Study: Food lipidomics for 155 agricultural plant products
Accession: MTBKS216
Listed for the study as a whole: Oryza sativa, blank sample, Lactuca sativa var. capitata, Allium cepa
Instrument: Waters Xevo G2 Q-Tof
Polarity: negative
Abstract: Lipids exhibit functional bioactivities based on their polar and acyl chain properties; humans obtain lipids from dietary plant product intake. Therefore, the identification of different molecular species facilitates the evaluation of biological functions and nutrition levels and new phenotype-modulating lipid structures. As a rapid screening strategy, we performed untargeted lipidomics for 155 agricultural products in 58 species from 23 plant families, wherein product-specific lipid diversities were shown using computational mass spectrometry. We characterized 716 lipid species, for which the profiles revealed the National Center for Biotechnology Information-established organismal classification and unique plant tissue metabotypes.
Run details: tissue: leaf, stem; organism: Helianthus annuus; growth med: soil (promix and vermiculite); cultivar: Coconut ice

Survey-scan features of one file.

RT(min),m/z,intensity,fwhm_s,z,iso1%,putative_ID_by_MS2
0.36,215.108,3.0e3,10,-,-,
0.36,259.097,2.8e3,8,-,-,
0.36,178.842,2.8e3,12,-,-,
0.36,176.847,1.6e3,10,-,-,
0.36,359.076,1.5e3,10,-,-,
0.36,299.056,1.3e3,8,-,-,
0.36,314.042,1.0e3,7,-,-,
0.36,100.934,8.5e2,10,-,-,
0.39,227.129,3.3e3,10,1,20,
0.39,176.843,1.6e3,13,-,-,
0.42,343.083,5.8e3,9,1,24,
0.42,299.092,5.6e3,10,1,23,
0.42,134.866,8.5e2,6,-,-,
0.42,132.868,7.8e2,7,-,-,
0.46,183.137,1.1e3,8,-,-,
0.46,789.288,7.2e2,2,-,-,
0.48,787.278,1.2e3,3,1,57,
0.48,814.295,1.2e3,6,1,45,
0.49,787.271,1.1e3,5,-,-,
0.50,789.277,7.8e2,2,1,55,
0.50,425.258,8.1e2,8,-,-,
0.61,791.295,7.2e2,1,-,-,
0.64,219.846,8.2e2,8,-,-,
0.67,247.133,8.4e2,8,-,-,
0.77,219.845,9.4e2,7,-,-,
0.79,176.843,8.4e2,8,-,-,
0.82,180.839,8.0e2,6,-,-,
1.03,219.845,7.8e2,15,-,-,
1.12,219.848,7.4e2,5,-,-,
1.15,219.845,8.7e2,15,-,-,
1.19,180.840,7.3e2,13,-,-,
1.28,721.360,1.1e3,8,-,-,
1.47,180.840,7.8e2,3,-,-,
1.48,576.300,1.1e3,2,1,46,
1.48,219.849,8.0e2,4,-,-,
1.50,549.281,2.5e3,5,-,-,
1.52,277.216,7.9e2,7,-,-,
1.54,561.319,7.3e2,4,-,-,
1.55,514.312,9.7e2,9,1,16,
1.57,513.307,2.3e3,10,-,-,
1.58,549.282,2.4e3,4,1,32,
1.58,576.305,1.5e3,7,-,-,
1.59,559.312,7.3e3,10,1,31,
1.59,158.975,7.3e2,4,-,-,
1.60,277.218,1.0e3,2,-,-,
1.60,514.307,7.3e2,4,1,9,
1.70,178.842,1.5e3,14,-,-,
1.70,476.276,1.1e3,3,-,-,
1.77,339.200,7.4e2,3,-,-,
1.80,485.282,1.6e4,4,1,34,
1.91,221.841,7.4e2,5,-,-,
1.93,452.279,2.1e3,4,1,27,
1.94,176.843,1.2e3,5,-,-,
2.01,178.845,1.2e3,4,-,-,
2.04,100.931,1.0e3,2,-,-,
2.04,176.844,9.6e2,9,-,-,
2.04,219.847,7.8e2,10,-,-,
2.06,915.497,1.5e3,4,-,-,
2.07,437.327,2.4e3,3,1,24,
2.07,916.502,8.5e2,2,1,26,
2.08,158.978,7.6e2,2,-,-,
2.08,180.841,7.4e2,7,-,-,
2.16,493.294,2.9e3,5,1,26,
2.17,610.372,8.1e3,4,1,35,
2.17,550.352,1.1e3,3,-,-,
2.23,399.254,1.3e4,4,1,28,
2.23,560.094,8.0e2,3,-,-,
2.28,176.842,9.4e2,6,-,-,
2.30,671.465,8.1e2,2,1,21,
2.30,393.301,2.7e3,5,1,29,
2.31,394.302,8.6e2,2,-,-,
2.32,805.411,8.4e2,4,1,62,
2.33,753.443,8.1e3,4,1,48,
2.33,743.415,2.6e3,3,1,27,
2.33,770.434,1.9e3,4,1,51,
2.33,707.442,8.7e2,3,-,-,
2.34,197.808,7.4e2,3,-,-,
2.34,867.420,7.1e2,3,1,84,
2.39,765.444,1.1e3,4,-,-,
2.40,277.218,7.7e2,4,-,-,
2.40,178.842,1.6e3,53,-,-,
2.42,645.417,1.6e3,3,-,-,
2.43,782.452,9.2e2,3,-,-,
2.43,646.421,8.3e2,4,-,-,
2.46,636.425,1.5e3,3,1,52,
2.47,671.465,7.5e2,8,-,-,
2.47,176.843,9.7e2,19,-,-,
2.48,409.295,1.4e3,2,-,-,
2.48,109.040,9.9e2,2,-,-,
2.50,746.455,1.3e3,3,-,-,
2.52,407.317,1.2e3,2,1,35,
2.52,851.512,7.7e2,5,-,-,
2.53,645.416,8.9e2,3,-,-,
2.56,299.259,1.4e3,4,-,-,
2.57,100.933,1.4e3,18,-,-,
2.57,695.463,7.6e2,6,-,-,
2.59,301.217,2.6e4,4,1,22,
2.59,479.333,7.6e2,5,-,-,
2.61,851.519,1.2e3,7,-,-,
2.63,784.472,1.2e3,3,-,-,
2.63,158.975,9.6e2,12,-,-,
2.66,784.481,7.2e2,2,-,-,
2.67,852.520,7.5e2,7,1,22,
2.67,279.234,1.5e3,2,-,-,
2.68,180.840,7.7e2,10,-,-,
2.69,997.574,1.0e3,4,-,-,
2.70,301.217,4.8e3,3,1,24,
2.70,967.566,1.3e3,3,1,57,
2.70,176.844,1.1e3,12,-,-,
2.71,1013.567,8.1e2,3,-,-,
2.72,479.339,6.7e3,4,1,31,
2.72,515.316,8.0e2,3,-,-,
2.72,951.573,7.1e2,3,-,-,
2.73,421.333,2.9e3,3,1,31,
2.74,158.973,8.4e2,5,-,-,
2.77,695.463,7.3e2,6,-,-,
2.79,760.480,2.8e3,3,1,50,
2.81,449.329,8.2e2,3,-,-,
2.82,219.844,7.4e2,2,-,-,
2.88,671.468,1.0e3,4,-,-,
2.89,176.843,9.2e2,20,-,-,
2.90,856.537,3.4e3,3,1,48,
2.92,493.354,2.4e3,4,1,33,
2.93,437.329,1.3e3,3,-,-,
2.94,841.495,1.5e3,4,1,39,
2.95,851.518,3.2e3,4,1,70,
2.95,805.511,1.8e3,4,1,69,
2.95,868.505,8.9e2,3,-,-,
2.95,158.974,1.1e3,9,-,-,
2.95,826.504,1.0e3,3,1,81,
2.95,903.489,7.6e2,3,-,-,
2.96,828.515,8.3e2,2,-,-,
2.96,826.487,8.4e2,2,-,-,
2.97,835.525,4.7e3,4,1,67,
2.97,789.513,1.6e3,4,1,48,
2.97,833.510,1.1e3,4,1,52,
2.97,825.495,1.6e3,4,-,-,
2.97,787.498,1.3e3,4,1,70,
2.97,787.506,1.5e3,3,-,-,
2.97,693.446,7.5e2,1,-,-,
2.99,327.290,1.5e3,4,1,16,
2.99,605.407,7.7e2,4,-,-,
3.00,180.838,8.2e2,3,-,-,
3.00,197.808,7.1e2,3,-,-,
3.02,109.039,7.6e2,9,-,-,
3.02,393.301,4.3e3,3,-,-,
3.03,695.465,8.0e2,10,-,-,
3.04,394.305,1.3e3,3,1,18,
3.04,671.462,1.1e3,1,-,-,
3.06,870.555,7.5e2,3,1,46,
3.07,327.290,7.6e2,2,-,-,
3.07,858.552,3.2e3,4,1,45,
3.08,769.453,8.8e2,2,1,60,
3.08,859.551,1.9e3,2,-,-,
3.09,842.562,7.4e2,5,-,-,
3.10,769.444,7.2e2,2,-,-,
3.10,860.557,7.2e2,3,-,-,
3.10,197.809,7.8e2,3,-,-,
3.12,543.343,8.0e2,2,-,-,
3.12,734.481,8.0e2,5,-,-,
3.13,507.369,5.4e3,4,1,31,
3.13,543.347,8.3e2,2,-,-,
3.14,835.531,1.4e3,3,-,-,
3.15,619.422,7.4e3,4,1,39,
3.15,609.394,1.6e3,3,1,44,
3.19,837.484,1.2e5,4,1,54,
3.19,935.456,1.7e3,5,1,41,
3.22,787.474,8.6e2,3,-,-,
3.24,834.550,4.6e3,5,1,57,
3.24,853.487,2.8e3,4,-,-,
3.25,607.423,5.3e3,4,1,46,
3.25,763.458,8.3e2,5,1,36,
3.26,818.551,7.3e2,5,1,63,
3.26,597.393,7.2e2,5,-,-,
3.29,813.483,3.2e3,4,-,-,
3.29,349.274,3.1e3,3,1,22,
3.30,619.423,9.8e3,4,1,46,
3.30,815.486,7.6e2,5,1,47,
3.31,609.398,2.4e3,4,1,38,
3.32,736.492,3.6e3,4,1,49,
3.32,765.470,3.1e3,4,1,39,
3.32,611.384,9.6e2,4,-,-,
3.32,671.467,8.3e2,16,-,-,
3.34,739.449,7.6e2,4,1,51,
3.34,662.472,7.4e2,4,-,-,
3.36,801.483,2.7e3,4,1,43,
3.37,839.500,2.0e4,4,1,50,
3.37,848.569,1.0e3,4,1,65,
3.40,621.437,2.0e4,5,1,40,
3.40,855.504,5.3e3,4,1,49,
3.40,611.410,3.3e3,6,1,31,
3.41,463.340,3.3e3,4,1,30,
3.43,814.489,1.0e3,5,-,-,
3.45,998.561,7.5e2,2,-,-,
3.45,695.470,7.5e2,12,1,43,
3.45,865.512,3.4e3,4,1,40,
3.46,738.509,7.8e3,3,1,39,C41H74NO8P [M-H]-
3.47,705.452,7.7e3,4,1,43,
3.52,981.580,1.7e5,7,1,58,
3.52,815.499,1.3e5,5,1,49,
3.52,935.574,1.4e4,5,1,64,
3.52,995.591,4.3e3,8,-,-,
3.52,998.576,2.0e3,8,1,50,
3.52,971.545,7.6e2,8,1,63,
3.55,741.471,7.4e4,6,1,44,
3.55,1485.953,1.1e4,5,-,-,
3.55,831.501,1.1e4,5,-,-,
3.55,839.437,2.5e3,5,-,-,
3.55,841.522,2.2e3,9,-,-,
3.55,833.506,1.3e3,8,-,-,
3.60,822.530,2.7e4,8,1,46,PC 36:6; C44H76NO8P [M+HCOO]-
3.60,857.520,1.5e3,6,-,-,
3.60,355.317,1.3e3,6,-,-,
3.62,743.487,6.8e4,6,1,45,
3.62,734.477,1.3e4,6,1,52,PE 36:6; C41H70NO8P [M-H]-
3.62,1487.979,8.2e3,6,1,72,
3.62,805.510,1.9e3,8,-,-,
3.64,843.418,1.8e3,7,1,34,
3.67,707.466,1.6e4,7,1,44,*OCC(COP(=O)(O)OC)O* with * = 2 chains; 36:5 in total; C40H69O8P [M-H]-
3.67,817.518,8.0e3,5,-,-,
3.67,1475.040,4.1e3,6,-,-,
3.71,834.522,2.1e4,10,-,-,
3.71,984.597,3.9e3,5,-,-,
3.71,681.444,2.7e3,10,-,-,
3.71,841.445,1.1e3,8,-,-,
3.75,809.499,3.3e3,6,1,45,
3.75,1518.999,1.0e3,11,-,-,
3.77,819.526,5.6e5,6,1,49,
3.77,773.523,1.1e4,6,1,24,
3.77,836.519,4.4e3,8,-,-,
3.77,1549.050,3.9e3,8,1,53,
3.77,158.976,8.8e2,9,-,-,
3.77,847.527,8.3e2,13,-,-,
3.77,278.221,8.0e2,6,-,-,
3.77,861.541,7.7e2,8,-,-,
3.81,745.501,2.3e4,6,1,44,PG 34:2; C40H75O10P [M-H]-
3.81,736.492,1.8e4,6,1,42,PE 36:5; C41H72NO8P [M-H]-
3.81,824.545,1.7e4,10,1,52,PC 36:5; C44H78NO8P [M+HCOO]-
3.81,1520.024,6.7e3,14,-,-,
3.81,843.530,5.7e3,7,-,-,
3.81,1522.036,2.7e3,7,1,38,
3.81,1009.601,9.5e2,5,-,-,
3.81,845.538,9.4e2,10,-,-,
3.84,683.465,8.7e3,8,-,-,
3.87,959.594,4.2e4,8,-,-,
3.87,719.488,1.5e4,8,1,40,PG 32:1; C38H73O10P [M-H]-
3.87,709.480,7.0e3,8,1,52,C40H71O8P [M-H]-
3.87,795.525,1.9e3,7,-,-,
3.90,760.556,2.3e4,7,1,48,C41H78NO11-
3.90,714.552,8.9e3,6,1,58,C40H77NO9 [M-H]-
3.90,985.607,4.3e3,10,1,53,
3.90,777.544,3.8e3,6,-,-,
3.90,778.557,1.5e3,10,-,-,
3.90,812.519,1.0e3,12,-,-,
3.95,800.543,4.4e4,6,1,46,PC 34:3; C42H78NO8P [M+HCOO]-
3.95,722.505,7.0e3,8,1,30,
3.97,712.492,2.9e4,6,1,42,PE 34:3; C39H72NO8P [M-H]-
3.97,821.542,2.5e4,6,1,57,
3.97,383.353,5.3e3,8,1,18,
3.97,1489.048,1.9e3,8,-,-,
3.97,838.530,9.7e2,7,-,-,
3.97,811.509,8.5e2,6,-,-,
4.01,826.559,2.2e4,10,1,52,
4.01,766.536,9.2e2,11,-,-,
4.04,738.508,2.0e4,7,1,38,PE 36:4; C41H74NO8P [M-H]-
4.04,685.482,1.4e4,10,1,49,*OCC(COP(=O)(O)OC)O* with * = 2 chains; 34:2 in total; C38H71O8P [M-H]-
4.04,747.518,1.2e4,7,1,41,PG 34:1; C40H77O10P [M-H]-
4.04,861.551,2.9e3,7,1,39,
4.04,767.538,1.5e3,11,1,24,
4.07,961.612,8.5e3,10,1,45,
4.10,847.556,2.2e3,9,1,41,
4.10,700.503,9.0e2,5,-,-,
4.10,699.492,1.1e3,5,-,-,
4.12,852.572,8.9e2,4,1,58,
4.12,774.546,7.3e2,6,1,23,
4.13,711.496,1.5e3,9,-,-,
4.13,773.533,1.2e3,6,1,51,
4.15,797.542,1.2e4,4,1,51,
4.15,1560.127,1.4e3,4,1,129,
4.15,787.511,8.8e2,5,-,-,
4.17,802.560,4.5e4,8,1,48,
4.17,1468.053,1.5e3,6,-,-,
4.19,1472.070,2.3e3,6,1,96,
4.19,397.366,8.3e2,4,-,-,
4.20,714.509,5.1e4,6,1,47,PE 34:2; C39H74NO8P [M-H]-
4.20,747.522,3.6e3,6,1,42,
4.20,1430.022,2.3e3,4,1,88,
4.20,1493.061,1.9e3,6,1,78,
4.20,339.328,8.2e2,3,-,-,
4.22,823.555,6.3e3,5,1,49,
4.22,987.628,4.1e3,6,1,61,
4.22,813.528,7.2e2,11,-,-,
4.24,949.558,8.5e2,7,-,-,
4.26,687.497,1.1e3,6,1,46,
4.30,750.531,2.6e3,6,-,-,
4.30,792.525,1.2e3,5,-,-,
4.31,749.532,5.6e3,4,1,45,
4.32,746.570,6.2e3,4,1,37,
4.32,749.537,5.6e3,3,1,45,
4.32,178.842,1.8e3,7,-,-,
4.32,180.839,1.4e3,7,-,-,
4.32,819.542,1.0e3,3,1,44,
4.32,963.632,8.6e2,4,-,-,
4.34,176.842,1.7e3,5,-,-,
4.35,829.579,3.6e3,12,1,33,
4.35,801.554,7.3e2,7,-,-,
4.37,740.524,4.6e3,10,1,41,
4.37,713.511,1.8e3,5,-,-,
4.37,766.538,1.2e3,6,1,40,
4.39,828.577,7.2e3,12,-,-,
4.39,799.557,4.1e3,5,-,-,
4.39,789.534,1.3e3,3,-,-,
4.39,830.583,1.2e3,10,-,-,
4.39,795.568,8.1e2,4,-,-,
4.39,728.518,8.0e2,5,-,-,
4.40,411.385,6.2e3,4,1,29,
4.40,854.592,7.8e2,6,1,46,
4.42,990.639,1.1e3,4,-,-,
4.42,1318.904,1.9e3,5,1,47,
4.42,1317.903,1.4e3,5,-,-,
4.42,992.527,9.7e2,7,1,50,
4.44,176.845,8.2e2,13,-,-,
4.44,1068.486,7.8e2,9,-,-,
4.45,1065.491,3.6e3,7,-,-,
4.45,716.527,1.1e3,5,1,29,
4.45,1087.368,7.4e2,3,-,-,
4.47,951.513,2.0e5,6,1,75,
4.47,965.533,4.5e3,6,1,96,
4.47,990.531,2.1e3,7,1,75,
4.47,989.542,1.6e3,8,-,-,
4.47,941.485,1.3e3,9,-,-,
4.47,1001.539,8.9e2,8,-,-,
4.48,968.510,3.3e3,7,1,64,
4.48,1004.493,8.7e2,9,-,-,
4.49,1066.494,3.4e3,7,1,70,
4.49,1002.529,1.0e3,4,-,-,
4.51,942.488,1.1e3,8,-,-,
4.51,995.533,8.2e2,7,-,-,
4.54,760.586,1.0e3,5,-,-,
4.55,804.577,4.2e3,11,1,53,
4.56,946.678,1.2e3,5,-,-,
4.57,825.574,3.6e3,4,1,59,
4.57,671.467,9.1e2,3,-,-,
4.57,816.558,8.4e2,2,-,-,
4.57,176.842,7.6e2,5,-,-,
4.57,1011.536,2.5e3,4,-,-,
4.57,100.934,9.2e2,4,-,-,
4.58,1013.536,1.2e3,4,1,43,
4.60,742.540,7.9e3,5,1,43,
4.64,830.591,8.8e3,8,1,54,PC 36:2; C44H84NO8P [M+HCOO]-
4.66,768.557,1.2e3,5,1,48,
4.67,367.357,3.8e3,4,1,25,
4.67,581.528,2.1e3,5,1,38,
4.67,803.567,7.5e2,5,-,-,
4.71,991.534,1.2e3,5,1,62,
4.71,1273.874,1.1e3,4,1,63,
4.72,951.513,3.6e4,5,1,82,
4.72,968.508,1.4e3,7,1,93,
4.72,1066.492,1.3e3,6,-,-,
4.72,965.528,1.0e3,4,1,81,
4.72,176.845,8.1e2,6,-,-,
4.74,774.601,7.4e3,7,1,50,
4.74,989.543,1.0e3,5,-,-,
4.74,941.481,7.9e2,6,1,81,
4.80,860.647,1.2e4,5,1,55,HexCer 40:1;O4; C46H89NO10 [M+HCOO]-
4.80,974.618,2.0e3,7,1,61,
4.80,827.579,8.1e2,7,1,69,
4.81,814.643,7.1e3,6,1,57,
4.81,850.618,5.0e3,6,1,57,
4.81,877.636,3.5e3,6,1,46,
4.81,878.639,2.2e3,6,1,25,
4.81,912.613,2.0e3,6,1,44,
4.81,898.668,8.0e2,6,-,-,
4.85,856.610,9.2e2,8,-,-,
4.86,856.598,1.1e3,4,-,-,
4.86,176.841,8.8e2,5,-,-,
4.87,180.841,8.5e2,4,-,-,
4.87,831.584,7.1e2,6,-,-,
4.88,776.618,1.7e3,4,-,-,
4.88,952.507,7.0e2,1,-,-,
4.89,176.844,1.0e3,14,-,-,
4.90,439.415,1.9e3,5,-,-,
4.90,758.603,8.0e2,5,-,-,
4.90,158.975,7.9e2,11,-,-,
4.91,952.525,8.2e2,3,-,-,
4.92,935.518,6.4e3,4,1,77,
4.92,952.508,1.3e3,2,-,-,
4.92,802.555,8.3e2,6,-,-,
4.92,802.567,8.8e2,15,-,-,
4.93,844.651,1.7e3,4,-,-,
4.94,830.587,9.6e2,6,-,-,
4.94,693.453,8.3e2,8,-,-,
4.95,834.618,9.3e2,5,-,-,
4.95,789.626,8.0e2,4,-,-,
4.96,788.619,1.4e3,5,-,-,
4.96,100.934,1.3e3,12,-,-,
4.96,998.524,8.7e2,13,-,-,
4.97,996.707,1.1e3,3,1,50,
4.97,789.613,7.4e2,5,-,-,
5.01,832.604,9.2e2,11,-,-,
